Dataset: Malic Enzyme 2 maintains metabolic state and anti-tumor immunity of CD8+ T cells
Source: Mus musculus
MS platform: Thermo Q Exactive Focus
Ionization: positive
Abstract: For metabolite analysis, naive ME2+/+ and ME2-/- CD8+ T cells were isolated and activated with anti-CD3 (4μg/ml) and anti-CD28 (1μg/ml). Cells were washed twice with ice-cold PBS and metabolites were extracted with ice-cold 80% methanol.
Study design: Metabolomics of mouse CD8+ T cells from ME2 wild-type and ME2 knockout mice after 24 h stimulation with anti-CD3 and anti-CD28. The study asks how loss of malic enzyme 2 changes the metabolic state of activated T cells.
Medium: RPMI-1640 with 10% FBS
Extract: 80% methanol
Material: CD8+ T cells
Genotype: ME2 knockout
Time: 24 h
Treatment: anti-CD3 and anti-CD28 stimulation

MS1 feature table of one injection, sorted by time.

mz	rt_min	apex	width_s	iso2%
406.852	14.59	9.5e5	6	-
682.721	14.59	8.2e5	8	-
562.762	14.59	7.5e5	8	-
346.889	14.59	7.4e5	6	-
613.941	14.59	6.9e5	5	-
386.837	14.59	6.8e5	6	-
624.787	14.59	6.0e5	5	-
602.805	14.59	5.4e5	5	-
420.812	14.59	4.0e5	8	-
808.688	14.61	2.2e6	6	-
710.711	14.61	1.8e6	6	-
608.789	14.61	1.7e6	6	-
630.771	14.61	1.6e6	7	-
486.851	14.61	1.5e6	11	-
772.711	14.61	1.4e6	6	-
714.753	14.61	1.3e6	7	-
652.752	14.61	1.2e6	6	-
488.830	14.61	1.1e6	8	-
928.646	14.61	1.1e6	5	-
674.734	14.61	1.0e6	7	-
736.735	14.61	9.5e5	8	-
586.807	14.61	9.3e5	6	-
780.698	14.61	9.0e5	7	-
794.693	14.61	8.2e5	5	-
732.693	14.61	7.9e5	6	-
856.692	14.61	6.2e5	7	-
748.707	14.61	4.4e5	3	-
743.685	14.61	1.4e5	4	-
266.878	14.63	2.2e6	9	-
532.794	14.63	1.9e6	7	-
614.797	14.63	1.4e6	6	-
510.812	14.63	1.3e6	6	-
612.734	14.63	1.3e6	7	-
672.755	14.63	1.2e6	8	-
434.817	14.63	1.1e6	6	-
696.800	14.63	1.0e6	5	-
390.853	14.63	1.0e6	8	-
830.670	14.63	1.0e6	5	-
636.779	14.63	9.2e5	7	-
519.782	14.63	8.6e5	5	-
694.738	14.63	6.7e5	5	-
390.878	14.63	4.2e5	5	-
748.666	14.63	3.4e5	5	-
745.704	14.63	3.4e5	5	-
412.835	14.65	2.1e6	6	-
552.796	14.65	2.0e6	7	-
350.835	14.65	1.9e6	8	-
694.821	14.65	1.8e6	7	-
314.920	14.65	1.8e6	13	-
166.934	14.65	1.8e6	9	-
554.776	14.65	1.7e6	7	-
368.845	14.65	1.7e6	7	-
494.838	14.65	1.6e6	8	-
247.936	14.65	1.5e6	12	-
554.859	14.65	1.4e6	7	-
701.087	14.65	1.3e6	7	-
346.863	14.65	1.3e6	7	-
636.144	14.65	1.1e6	5	-
374.858	14.65	1.0e6	7	-
352.922	14.65	9.1e5	7	-
456.861	14.65	7.2e5	5	-
450.874	14.65	7.1e5	5	-
510.785	14.65	4.8e5	6	-
742.827	14.65	3.7e5	3	-
740.765	14.65	2.3e5	6	-
745.051	14.66	2.0e5	5	11
202.969	14.67	2.4e6	36	-
232.917	14.67	2.3e6	11	-
448.895	14.67	2.0e6	11	-
254.899	14.67	1.8e6	15	-
266.897	14.67	1.8e6	11	-
718.865	14.67	1.7e6	9	-
776.823	14.67	1.4e6	7	-
178.024	14.67	1.4e6	6	-
634.800	14.67	1.3e6	8	-
658.844	14.67	1.2e6	12	-
186.989	14.67	1.1e6	6	-
432.837	14.67	1.1e6	6	-
450.848	14.67	9.4e5	7	-
516.820	14.67	9.3e5	6	-
412.918	14.67	8.9e5	6	-
224.951	14.67	7.8e5	9	-
389.877	14.67	6.3e5	6	-
716.803	14.67	6.1e5	5	-
656.865	14.68	2.3e6	8	-
485.903	14.68	1.6e6	14	-
200.006	14.68	1.6e6	7	-
738.867	14.68	1.6e6	7	-
303.991	14.68	1.4e6	8	-
329.939	14.68	1.4e6	13	-
636.862	14.68	1.3e6	8	-
478.927	14.68	1.2e6	6	-
391.919	14.68	1.2e6	7	-
341.947	14.68	1.0e6	5	-
474.870	14.68	1.0e6	6	-
248.937	14.68	9.9e5	8	-
210.956	14.68	8.5e5	7	-
380.928	14.68	6.9e5	5	-
600.885	14.68	5.7e5	5	-
746.835	14.70	1.2e5	15	-
425.907	14.71	2.0e6	5	-
403.900	14.71	1.5e6	7	-
212.972	14.71	1.4e6	10	-
556.915	14.71	1.4e6	10	-
491.854	14.71	1.3e6	6	-
740.847	14.71	1.2e6	5	-
608.908	14.71	1.1e6	5	-
704.871	14.71	1.0e6	10	-
742.827	14.71	4.6e5	2	-
743.850	14.71	1.3e5	11	-
283.967	14.72	2.0e6	5	-
469.871	14.72	1.8e6	5	-
500.908	14.72	1.7e6	8	-
453.898	14.72	1.7e6	7	-
658.927	14.72	1.6e6	22	-
535.901	14.72	1.6e6	6	-
591.909	14.72	1.3e6	6	-
759.928	14.72	1.2e6	5	-
732.902	14.72	1.0e6	6	-
747.832	14.73	1.1e5	6	-
739.899	14.74	2.6e5	6	14
742.399	14.74	1.9e5	7	-
477.942	14.74	2.3e6	6	-
247.964	14.74	2.1e6	7	-
559.946	14.74	2.0e6	6	-
493.973	14.74	2.0e6	9	-
677.925	14.74	1.8e6	7	-
167.980	14.74	1.6e6	6	-
578.477	14.74	1.6e6	6	-
641.949	14.74	1.3e6	7	-
474.912	14.74	1.2e6	13	-
395.939	14.74	1.2e6	6	-
590.459	14.74	1.1e6	7	-
626.937	14.76	2.1e6	14	-
781.993	14.76	2.1e6	8	-
578.436	14.76	2.0e6	7	-
723.952	14.76	1.9e6	7	-
443.451	14.76	1.6e6	5	-
418.905	14.76	1.5e6	12	-
433.924	14.76	1.5e6	18	-
603.931	14.76	1.5e6	3	-
575.976	14.76	1.5e6	8	-
619.479	14.76	1.4e6	5	-
458.945	14.76	1.2e6	5	-
743.891	14.76	1.2e6	14	-
601.941	14.76	1.1e6	5	-
742.441	14.76	1.1e6	3	-
549.458	14.76	1.0e6	5	-
433.999	14.76	9.4e5	5	-
550.908	14.76	8.6e5	5	-
742.483	14.76	7.0e5	6	-
747.915	14.76	6.7e5	7	-
744.883	14.76	6.3e5	2	-
748.907	14.78	1.6e5	18	-
632.911	14.78	2.2e6	10	-
537.476	14.78	1.8e6	7	-
631.461	14.78	1.2e6	7	-
540.948	14.78	1.2e6	10	-
786.957	14.78	9.5e5	5	-
742.883	14.79	6.8e5	20	-
582.911	14.80	2.2e6	15	-
597.917	14.80	2.1e6	13	-
268.986	14.80	2.0e6	8	-
555.925	14.80	1.6e6	9	-
585.936	14.80	1.5e6	13	-
468.904	14.80	9.4e5	5	-
731.913	14.82	2.3e6	8	-
486.446	14.82	2.2e6	7	-
301.141	14.82	2.1e6	17	-
673.912	14.82	2.0e6	14	-
761.936	14.82	1.9e6	14	-
575.963	14.82	1.8e6	5	-
308.933	14.82	1.3e6	15	-
679.919	14.82	1.2e6	5	-
560.929	14.82	1.0e6	12	-
649.909	14.82	9.3e5	5	-
744.393	14.82	2.0e5	17	-
473.922	14.84	2.2e6	20	-
493.946	14.84	1.9e6	16	-
268.938	14.84	1.9e6	15	-
690.911	14.84	1.8e6	10	-
844.915	14.84	1.8e6	14	-
534.962	14.84	1.6e6	5	-
738.951	14.84	1.4e6	11	-
544.934	14.84	1.4e6	6	-
813.916	14.86	1.8e6	5	-
664.915	14.86	1.8e6	14	-
589.961	14.86	1.8e6	8	-
622.951	14.86	1.8e6	10	-
575.949	14.86	1.6e6	13	-
376.967	14.86	1.2e6	5	-
551.954	14.86	1.1e6	5	-
740.928	14.86	6.8e5	3	-
679.934	14.88	2.2e6	21	-
391.961	14.88	1.8e6	15	-
866.897	14.88	1.8e6	13	-
458.970	14.88	1.6e6	8	-
556.957	14.88	1.5e6	7	-
294.964	14.88	1.3e6	8	-
508.003	14.88	1.3e6	6	-
689.963	14.88	1.1e6	5	-
510.449	14.88	1.1e6	7	-
745.425	14.88	7.0e5	2	-
741.612	14.88	6.1e5	2	-
741.466	14.88	1.1e5	14	-
739.940	14.89	1.9e5	19	-
662.433	14.90	1.9e6	6	-
403.942	14.90	1.9e6	19	-
531.961	14.90	1.8e6	14	-
580.973	14.90	1.7e6	8	-
212.972	14.90	1.4e6	6	-
556.970	14.90	1.4e6	7	-
187.031	14.90	1.3e6	10	-
672.996	14.92	2.4e6	19	-
433.023	14.92	2.3e6	13	-
269.059	14.92	2.0e6	15	-
180.978	14.92	1.9e6	19	-
878.920	14.92	1.9e6	9	-
601.941	14.92	1.4e6	5	-
490.960	14.92	1.4e6	8	-
826.982	14.92	1.3e6	5	-
740.930	14.92	1.1e6	2	-
736.968	14.93	2.4e6	7	-
732.455	14.93	2.2e6	18	-
703.435	14.93	1.8e6	9	-
937.505	14.93	1.6e6	7	-
746.918	14.93	1.4e6	19	-
527.936	14.93	1.3e6	5	-
806.990	14.95	2.4e6	7	-
719.931	14.95	1.8e6	17	-
725.489	14.95	1.6e6	5	-
941.975	14.95	1.2e6	6	-
871.953	14.95	1.2e6	6	-
744.937	14.95	8.4e5	4	-
740.492	14.97	2.5e5	12	-
269.994	14.97	2.4e6	6	-
784.895	14.97	1.9e6	6	-
613.964	14.97	1.8e6	18	-
849.940	14.97	1.4e6	5	-
744.016	14.98	3.9e5	13	-
660.964	14.99	2.0e6	21	-
662.975	14.99	1.9e6	10	-
629.512	14.99	1.8e6	6	-
753.966	14.99	1.6e6	5	-
520.482	14.99	1.6e6	5	-
547.509	14.99	1.6e6	6	-
575.949	14.99	1.5e6	7	-
711.515	14.99	1.5e6	8	-
515.928	14.99	1.4e6	5	-
796.917	14.99	1.4e6	14	-
744.436	14.99	1.2e6	21	-
612.984	14.99	1.2e6	5	-
535.528	15.01	2.3e6	8	-
622.951	15.01	1.9e6	8	-
826.982	15.01	1.9e6	7	-
168.964	15.01	1.6e6	6	-
575.976	15.01	1.5e6	6	-
108.251	15.01	1.2e6	15	-
741.036	15.01	1.9e5	11	-
741.922	15.01	1.5e5	11	-
871.994	15.03	2.3e6	11	-
785.437	15.03	2.3e6	7	-
684.488	15.03	1.9e6	6	-
720.056	15.03	1.8e6	8	-
720.974	15.03	1.8e6	7	-
896.461	15.03	1.8e6	11	-
589.961	15.03	1.6e6	7	-
670.513	15.03	1.4e6	6	-
682.021	15.03	1.2e6	6	-
748.949	15.03	1.1e6	2	-
93.780	15.03	8.3e5	5	-
989.944	15.05	2.2e6	7	-
626.486	15.05	2.1e6	5	-
630.962	15.05	1.7e6	13	-
597.972	15.05	1.6e6	5	-
271.973	15.05	1.6e6	6	-
739.983	15.05	1.1e6	2	-
900.973	15.07	2.1e6	11	-
966.480	15.07	1.9e6	10	-
507.958	15.07	1.4e6	5	-
212.972	15.07	1.4e6	7	-
740.536	15.07	1.3e6	7	-
721.519	15.07	1.1e6	5	-
351.015	15.09	1.8e6	15	-
662.433	15.09	1.2e6	6	-
620.889	15.09	8.2e5	6	-
937.461	15.11	2.2e6	6	-
580.973	15.11	2.1e6	13	-
959.016	15.11	1.9e6	10	-
708.489	15.11	1.9e6	5	-
912.955	15.11	1.7e6	6	-
831.493	15.11	1.6e6	5	-
569.493	15.11	1.3e6	5	-
844.915	15.11	8.8e5	5	-
745.980	15.11	1.1e5	24	-
718.979	15.13	1.2e6	6	-
918.015	15.14	2.4e6	11	-
766.491	15.14	1.6e6	8	-
269.994	15.16	2.3e6	9	-
972.945	15.16	2.1e6	6	-
301.141	15.16	2.0e6	29	-
830.007	15.16	2.0e6	19	-
970.997	15.16	2.0e6	8	-
102.780	15.16	1.8e6	26	-
272.006	15.16	1.5e6	7	-
790.492	15.16	1.4e6	8	-
457.467	15.18	2.2e6	14	-
826.440	15.18	1.4e6	6	-
830.951	15.18	1.3e6	5	-
733.500	15.18	1.2e6	9	-
982.976	15.18	1.1e6	7	-
744.979	15.20	2.4e6	18	-
761.473	15.20	2.3e6	13	-
797.459	15.20	2.3e6	10	-
579.929	15.20	2.3e6	8	-
626.486	15.20	2.3e6	6	-
727.939	15.20	2.0e6	13	-
610.494	15.20	1.7e6	5	-
684.487	15.20	1.5e6	17	-
128.752	15.20	1.0e6	16	-
458.970	15.22	2.1e6	5	-
682.021	15.22	1.5e6	9	-
960.964	15.24	2.4e6	33	-
518.015	15.24	2.3e6	22	-
106.996	15.24	2.3e6	25	-
294.963	15.24	2.0e6	14	-
764.024	15.24	1.5e6	5	-
93.780	15.24	9.5e5	9	-
879.463	15.26	2.4e6	9	-
852.965	15.26	2.4e6	17	-
531.960	15.26	2.4e6	18	-
970.997	15.26	2.1e6	6	-
651.496	15.26	1.7e6	7	-
685.934	15.26	1.6e6	10	-
458.944	15.26	1.3e6	5	-
433.129	15.26	9.6e5	7	-
87.220	15.28	2.3e6	32	-
990.989	15.28	2.3e6	5	-
493.007	15.28	2.2e6	16	-
600.018	15.28	1.9e6	11	-
938.006	15.28	1.9e6	8	-
597.040	15.28	1.8e6	5	-
766.490	15.28	1.7e6	8	-
967.027	15.28	1.5e6	7	-
745.481	15.28	1.2e6	2	-
897.004	15.30	2.2e6	9	-
72.221	15.30	1.8e6	27	-
575.011	15.30	1.6e6	10	-
569.494	15.30	1.6e6	6	-
105.007	15.30	1.6e6	10	-
786.958	15.30	1.4e6	11	-
436.012	15.30	1.3e6	7	-
741.982	15.30	1.3e6	3	-
643.487	15.32	2.1e6	5	-
900.974	15.32	2.0e6	16	-
75.557	15.32	1.7e6	26	-
490.960	15.32	1.7e6	6	-
520.482	15.32	1.5e6	8	-
84.669	15.32	1.4e6	18	-
81.333	15.32	1.2e6	22	-
733.499	15.32	9.8e5	5	-
720.472	15.33	2.1e6	7	-
602.485	15.33	2.1e6	14	-
868.986	15.33	1.8e6	6	-
961.466	15.33	1.6e6	14	-
682.021	15.33	1.5e6	6	-
96.331	15.33	1.2e6	19	-
740.971	15.35	1.8e5	37	-
580.972	15.35	2.4e6	11	-
360.947	15.35	2.3e6	49	-
848.493	15.35	1.7e6	5	-
612.984	15.35	1.7e6	7	-
656.949	15.35	1.5e6	5	-
76.777	15.35	1.5e6	22	-
814.458	15.35	1.4e6	5	-
694.988	15.35	1.3e6	5	-
740.484	15.36	1.6e5	5	-
227.991	15.37	2.4e6	39	-
613.964	15.37	2.2e6	7	-
534.974	15.37	2.1e6	5	-
616.978	15.37	1.9e6	5	-
739.982	15.37	1.4e6	2	-
854.958	15.37	1.1e6	5	-
741.639	15.37	6.6e5	2	-
685.934	15.39	2.1e6	5	-
551.451	15.39	2.1e6	9	-
540.948	15.39	1.7e6	8	-
742.968	15.39	1.6e6	35	-
931.943	15.39	1.3e6	5	-
120.966	15.39	1.1e6	5	-
427.944	15.41	2.3e6	6	-
458.944	15.41	2.0e6	7	-
520.919	15.41	2.0e6	5	-
376.942	15.41	1.7e6	5	-
832.900	15.41	1.4e6	5	-
308.933	15.41	1.3e6	5	-
614.955	15.41	9.1e5	4	-
164.995	15.41	7.5e5	5	-
744.880	15.43	1.1e5	3	-
438.916	15.43	2.4e6	5	-
